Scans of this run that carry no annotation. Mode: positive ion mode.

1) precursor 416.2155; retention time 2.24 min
<MZ>119.1109 120.1158 134.1336 278.1211 295.0512 295.9984 370.9154</MZ>
<RelativeIntensity>100 58 4 5 11 16 13</RelativeIntensity>

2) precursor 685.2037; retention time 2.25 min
<MZ>267.0767 341.0535 342.0392 355.0376 355.9882 428.9845 429.9659 667.9794</MZ>
<RelativeIntensity>5 21 24 23 16 58 100 4</RelativeIntensity>

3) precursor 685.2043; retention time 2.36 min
<MZ>341.0432 341.9999 355.0630 356.1059 428.9557 430.0738</MZ>
<RelativeIntensity>26 27 15 14 60 100</RelativeIntensity>

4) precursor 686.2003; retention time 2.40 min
<MZ>221.1483 223.1357 341.0902 342.1711 343.0558 355.1220 356.1793 357.0575 429.0613 429.9946 430.9597</MZ>
<RelativeIntensity>5 6 22 11 14 8 5 23 46 22 100</RelativeIntensity>

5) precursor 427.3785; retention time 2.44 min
<MZ>129.0459 185.1189 268.1078 268.9110 287.0269 358.8008 380.8734 409.1767</MZ>
<RelativeIntensity>57 5 7 100 41 5 5 8</RelativeIntensity>

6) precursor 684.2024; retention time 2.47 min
<MZ>221.1900 341.0836 355.0090 428.9469</MZ>
<RelativeIntensity>4 30 24 100</RelativeIntensity>

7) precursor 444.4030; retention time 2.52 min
<MZ>231.0025 281.7756 292.7245 302.3195 328.1435 355.0909 371.2235 376.0959 384.0490 398.0144 399.1125 402.6855 425.6825 426.2265 427.2477</MZ>
<RelativeIntensity>10 6 9 8 11 4 6 12 8 16 50 6 10 6 100</RelativeIntensity>

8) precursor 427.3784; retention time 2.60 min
<MZ>129.0338 141.0171 251.0436 268.1156 268.9980 287.1694 315.0732 358.8863 409.3374</MZ>
<RelativeIntensity>38 4 6 4 100 28 6 5 10</RelativeIntensity>

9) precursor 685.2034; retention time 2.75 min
<MZ>266.9908 281.1310 340.9565 342.0484 355.1093 356.0098 429.0363 430.0491 504.0586 616.8495</MZ>
<RelativeIntensity>6 7 29 27 20 22 87 100 6 9</RelativeIntensity>

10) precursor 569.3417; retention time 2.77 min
<MZ>184.0324 185.0456 550.3015 551.3080</MZ>
<RelativeIntensity>26 4 12 100</RelativeIntensity>

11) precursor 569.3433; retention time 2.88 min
<MZ>184.0605 185.1217 550.3106 551.2603</MZ>
<RelativeIntensity>26 5 11 100</RelativeIntensity>

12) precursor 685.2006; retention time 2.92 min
<MZ>267.1618 267.9825 341.0346 342.0902 355.0886 356.0875 428.9632 429.9225 616.5307</MZ>
<RelativeIntensity>6 5 26 19 14 13 64 100 6</RelativeIntensity>

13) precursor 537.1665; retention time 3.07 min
<MZ>281.0199 282.1512 503.9992 519.7902</MZ>
<RelativeIntensity>24 30 35 100</RelativeIntensity>

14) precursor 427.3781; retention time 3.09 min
<MZ>129.0153 268.7979 269.3211 286.9787 315.2709 358.8712 409.3582 410.3358</MZ>
<RelativeIntensity>54 100 24 47 5 8 10 5</RelativeIntensity>

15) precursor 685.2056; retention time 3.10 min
<MZ>340.9732 342.0456 355.1111 356.0827 428.9769 429.9288 616.6093</MZ>
<RelativeIntensity>25 22 9 9 46 100 6</RelativeIntensity>

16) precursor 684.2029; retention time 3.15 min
<MZ>267.0667 341.0458 354.9326 428.9725</MZ>
<RelativeIntensity>7 30 17 100</RelativeIntensity>

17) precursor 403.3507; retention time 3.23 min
<MZ>175.1311 190.0399 216.7694 230.1384 252.9581 259.1589 266.9845 277.0029 278.7780 284.3153 287.0503 321.0814 329.0026 334.8086 342.9897 345.0346 356.9406 382.6797 385.0424</MZ>
<RelativeIntensity>11 6 5 4 4 13 9 7 6 63 5 13 26 100 12 37 24 4 25</RelativeIntensity>

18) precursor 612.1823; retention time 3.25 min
<MZ>267.0148 267.9271 281.1102 355.0067 355.9536 357.0078</MZ>
<RelativeIntensity>6 4 8 71 43 100</RelativeIntensity>

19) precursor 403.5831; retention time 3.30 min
<MZ>175.1509 189.9541 207.1271 219.1299 253.1756 258.1321 266.9932 276.9986 283.3227 284.2921 329.1304 334.8087 335.9255 345.2599 345.9566 356.8440 357.9200 375.3228 385.3094</MZ>
<RelativeIntensity>20 9 9 6 6 5 16 26 35 100 9 98 29 39 6 14 15 6 37</RelativeIntensity>

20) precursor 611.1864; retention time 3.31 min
<MZ>221.1053 267.0109 267.9878 281.0034 282.0364 355.0066 355.9604 372.0374</MZ>
<RelativeIntensity>6 10 12 8 8 87 100 6</RelativeIntensity>

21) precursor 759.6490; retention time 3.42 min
<MZ>191.9230 265.0469 281.1085 282.0704 341.0249 342.0820 355.0807 355.9185 428.9690 429.8101 502.9765 503.9420 700.8519</MZ>
<RelativeIntensity>15 6 100 81 30 35 18 33 25 28 33 60 8</RelativeIntensity>

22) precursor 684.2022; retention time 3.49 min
<MZ>281.0866 341.0565 355.0253 428.9291 444.8607</MZ>
<RelativeIntensity>5 36 20 100 5</RelativeIntensity>

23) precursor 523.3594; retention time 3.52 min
<MZ>184.0657 185.1400 505.2935</MZ>
<RelativeIntensity>50 11 100</RelativeIntensity>

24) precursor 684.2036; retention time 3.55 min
<MZ>267.0305 341.0599 355.0928 428.9672</MZ>
<RelativeIntensity>6 31 16 100</RelativeIntensity>

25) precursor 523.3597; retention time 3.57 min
<MZ>184.0393 185.1344 505.3139</MZ>
<RelativeIntensity>44 11 100</RelativeIntensity>

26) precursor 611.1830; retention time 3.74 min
<MZ>221.0447 267.0520 268.0522 281.0666 282.0239 355.0101 355.9874 372.0073 593.7918</MZ>
<RelativeIntensity>4 4 7 8 11 73 100 5 5</RelativeIntensity>

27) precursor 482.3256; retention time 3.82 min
<MZ>341.2233 421.1627 464.0998 465.1684</MZ>
<RelativeIntensity>76 5 100 31</RelativeIntensity>

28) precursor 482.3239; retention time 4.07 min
<MZ>341.2629 464.1050 465.1585</MZ>
<RelativeIntensity>91 100 54</RelativeIntensity>

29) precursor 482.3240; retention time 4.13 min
<MZ>341.2372 464.1433 465.3060</MZ>
<RelativeIntensity>78 100 34</RelativeIntensity>

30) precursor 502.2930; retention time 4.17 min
<MZ>287.3139 361.2140 441.2679 484.1902 485.1724</MZ>
<RelativeIntensity>4 51 10 90 100</RelativeIntensity>

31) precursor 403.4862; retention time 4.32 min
<MZ>134.1325 140.1393 165.1424 175.0943 190.0823 194.7760 209.1280 215.2183 217.1425 240.9576 243.8672 267.3103 276.9515 282.9562 284.1734 297.1478 311.2774 313.1436 321.0432 328.8832 334.9910 336.0288 343.0048 345.1129 360.8843 385.2362 386.0962</MZ>
<RelativeIntensity>4 5 17 21 29 5 5 7 6 6 4 6 30 4 26 5 11 6 5 79 100 23 8 35 20 30 7</RelativeIntensity>

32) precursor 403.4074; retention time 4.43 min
<MZ>165.1332 175.0560 178.9622 211.1365 226.2260 227.1177 262.9483 266.9560 269.3267 277.0288 284.3119 285.3282 308.7846 309.3211 314.3221 321.0558 328.9597 334.8984 343.3099 345.2643 357.0074 358.2793 361.1839 366.7690 385.1992</MZ>
<RelativeIntensity>5 39 5 6 7 6 8 4 6 23 18 7 6 4 7 5 32 100 7 30 9 13 11 6 12</RelativeIntensity>

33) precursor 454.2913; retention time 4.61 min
<MZ>313.2894 396.0236 436.1226</MZ>
<RelativeIntensity>46 15 100</RelativeIntensity>

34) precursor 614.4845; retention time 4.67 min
<MZ>357.0276 359.0532 415.2063 546.2455 597.2088</MZ>
<RelativeIntensity>6 5 10 12 100</RelativeIntensity>

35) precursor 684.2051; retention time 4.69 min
<MZ>340.9380 355.0383 428.9391 666.5621</MZ>
<RelativeIntensity>32 18 100 4</RelativeIntensity>

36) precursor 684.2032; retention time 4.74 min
<MZ>221.1554 340.9523 355.0641 428.9447</MZ>
<RelativeIntensity>7 27 21 100</RelativeIntensity>

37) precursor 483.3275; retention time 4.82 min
<MZ>341.2790 342.2785 414.7338 425.2934 465.1555 466.2505</MZ>
<RelativeIntensity>6 49 5 5 100 39</RelativeIntensity>

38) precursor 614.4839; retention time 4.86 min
<MZ>221.1275 315.0928 356.9677 358.0315 359.0607 415.2787 546.1913 596.5167 597.2209</MZ>
<RelativeIntensity>4 4 7 6 7 12 14 7 100</RelativeIntensity>

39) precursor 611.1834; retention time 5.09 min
<MZ>222.1105 266.9988 268.1101 281.0260 282.0982 355.0064 355.9892 371.9019 475.1034 543.1058 577.8575 593.7463</MZ>
<RelativeIntensity>6 8 10 7 8 71 100 6 5 7 4 5</RelativeIntensity>

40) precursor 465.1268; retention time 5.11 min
<MZ>171.2188 283.2113 328.8270 349.3836 396.8254 406.1431 407.3819 419.1018 447.2195 448.0518</MZ>
<RelativeIntensity>100 28 8 8 35 5 13 33 19 27</RelativeIntensity>

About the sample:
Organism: Mus musculus
Mass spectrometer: LTQ-FT Thermo Scientific
Method: TG positive mode LC-MS, LTQ ion trap
Treatment: fasted, normal chow diet
Genotype: wild type
Material: hepatocyte lipid droplets
Study: MetaboLights MTBLS26 - GNPS Lipidomic analysis of lipid droplets from murine hepatocytes reveals distinct signatures for nutritional stress.
Keywords: murine
Repository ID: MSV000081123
